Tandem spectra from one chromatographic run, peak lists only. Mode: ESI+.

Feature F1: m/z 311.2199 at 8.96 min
strong (>30%): 62.9537 79.0540 81.0704 84.9603 93.0705 97.1018 98.0667 98.9752 105.0332 107.0866 111.0795 113.9861 114.9697 116.0601 125.0326 130.9979 131.0872 135.0833 135.1299 155.0120 155.8825 168.8693 169.0123 174.8986 187.8684 189.1141 199.8636 253.1523 292.2220
medium (5-30%): 60.0793 85.9367 99.0802 134.1062 141.0534 181.8581 281.1697

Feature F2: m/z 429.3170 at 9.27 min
strong (>30%): 429.3198
medium (5-30%): 90.9771 339.2178 350.8989 414.2668
weak (<5%): 80.9464 89.0597 107.9672 114.9459 129.0088 158.9083 158.9801 181.0523 182.8721 184.8989 185.0484 185.1176 198.0168 209.8539 212.8782 214.1991 225.0312 261.1107 264.8687 269.9201 294.1989 297.1696 301.8701 311.2920 311.8709 316.2093 339.8676 346.7704 353.1783 403.3015 427.2451

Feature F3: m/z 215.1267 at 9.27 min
strong (>30%): 215.1257
medium (5-30%): 71.0854 81.0699 84.0770 84.9601 90.9767 94.9027 109.1030 111.0816 112.0117 115.9598 117.0000 125.0270 130.9377 131.9575 132.9617 132.9745 133.9317 134.9678 135.1179 135.9247 145.1022 146.9948 149.9698 151.9711 172.0292 172.2074 173.0454 175.1117 176.9573 179.9852 183.9975 195.1406 197.0840 213.1113 213.1467

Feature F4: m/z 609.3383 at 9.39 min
strong (>30%): 609.3389
medium (5-30%): 80.9475 135.0026 200.9515 343.2209 607.3190
weak (<5%): 82.9454 89.0616 132.9859 157.0816 162.9074 185.1592 187.9412 226.9497 245.1815 263.0936 271.0010 275.1923 308.2182 316.2130 318.2373 330.2099 331.2245 339.2163 355.1808 366.9694 376.2142 399.2475 405.1903 435.1147 448.8022 476.1753 477.1337 516.0880 540.0549 606.3088

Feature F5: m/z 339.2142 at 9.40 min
strong (>30%): 163.0757 301.1415 336.2518 337.1044 337.2516 339.2145
medium (5-30%): 80.9496 129.9882 135.0043 135.1152 140.0691 145.0847 157.9787 163.1479 167.0716 177.1138 180.0854 189.0030 202.9893 203.1624 211.0664 219.8683 224.9877 231.9377 275.0699 278.2478 280.1869 284.8155 291.8862 302.0498 314.0835 324.3105 336.2082 336.2266 337.1700 337.2041

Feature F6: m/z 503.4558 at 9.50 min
strong (>30%): 123.1168 430.3679 431.3700 503.4565
medium (5-30%): 81.0688 124.1198 364.3224 366.3340 432.3828 433.3859
weak (<5%): 101.0691 111.1176 130.0858 362.3030 365.3257 367.3385 402.3744 501.3369

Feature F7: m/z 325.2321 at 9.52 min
strong (>30%): 99.0804 100.0833 135.0021 135.1171 167.1448 206.9397 282.2804 322.2453 323.1457 323.2478 325.2365
medium (5-30%): 67.0547 95.0855 105.0687 107.9729 111.1168 123.1195 124.0765 129.9877 155.1051 162.0953 191.1844 217.2002 219.0292 235.2027 241.8808 243.8882 245.0388 273.1133 283.9198 291.1896 292.1935 305.2511 323.1208 323.1836 323.2823

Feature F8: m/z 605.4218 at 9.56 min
strong (>30%): 605.4219
medium (5-30%): 301.1410 304.2607 325.2362
weak (<5%): 81.0704 96.9232 99.0859 135.1165 138.9200 200.9580 226.1118 238.0670 242.9644 254.9524 261.0594 263.1624 265.0578 266.1426 275.2018 302.1481 304.1764 305.2650 306.2167 313.2366 318.2405 321.1760 322.1135 322.2284 326.2345 343.2229 347.1683 374.1964 415.4902 557.4992 602.9263 603.3154

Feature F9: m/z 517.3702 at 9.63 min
strong (>30%): 517.3712
medium (5-30%): 515.4595
weak (<5%): 107.9684 123.1192 135.0018 177.1064 185.1137 234.0576 238.1383 276.2323 277.2094 343.2241 351.1561 351.2518 355.2346 357.1533 363.8416 364.2013 375.2509 385.1828 389.1587 403.1480 426.2357 455.3147 457.1219 459.1295 460.2513 471.1822 472.2993 475.1459 476.8026 478.2670 499.1066 514.4578 514.5101 515.3853

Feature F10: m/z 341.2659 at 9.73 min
strong (>30%): 341.2660
medium (5-30%): 77.0384 80.9468 81.0699 83.0865 95.0857 106.0872 109.1083 114.0919 135.0047 147.1088 255.0586 283.2612 338.2433
weak (<5%): 67.0563 69.0669 75.0437 85.1024 88.0769 100.9910 115.9635 137.1056 144.0820 153.0082 154.0506 160.0504 164.9309 173.1256 187.0735 216.0314 217.0818 259.0864 294.1873 297.9340 298.2653 303.1904

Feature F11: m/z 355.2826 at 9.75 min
strong (>30%): 355.2821
medium (5-30%): 67.0547 71.0855 79.0555 88.0755 90.9795 93.0717 128.1060 130.9973 132.9915 200.9961 226.2430 230.1400 235.1132 334.3155 353.2661
weak (<5%): 65.0385 69.0691 93.9628 97.1018 107.9685 109.1019 114.0921 117.0115 127.0381 184.9852 197.9739 207.0128 212.1040 213.9898 215.0543 239.0055 240.8603 246.0491 339.1996 352.3009

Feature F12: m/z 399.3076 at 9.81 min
strong (>30%): 399.3083
weak (<5%): 69.0696 95.0872 97.1048 109.1010 111.1183 120.0867 120.9904 129.0164 129.9884 135.0085 151.0485 154.9600 158.9644 167.0623 171.0063 175.0338 184.0001 184.0726 184.8812 184.9068 200.9984 202.9071 217.1044 246.1064 288.1656 300.1378 303.1454 307.1686 316.9906 318.2465 319.2377 322.2303 334.2056 343.2176 397.2888

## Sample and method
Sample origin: Penicillium camemberti
MS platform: impact
Medium: cheese curd agar
Strain: SAM3
Treatment: monoculture (no partner)
Project: Fungi IKproject pooledbiologicalreplicates MS2
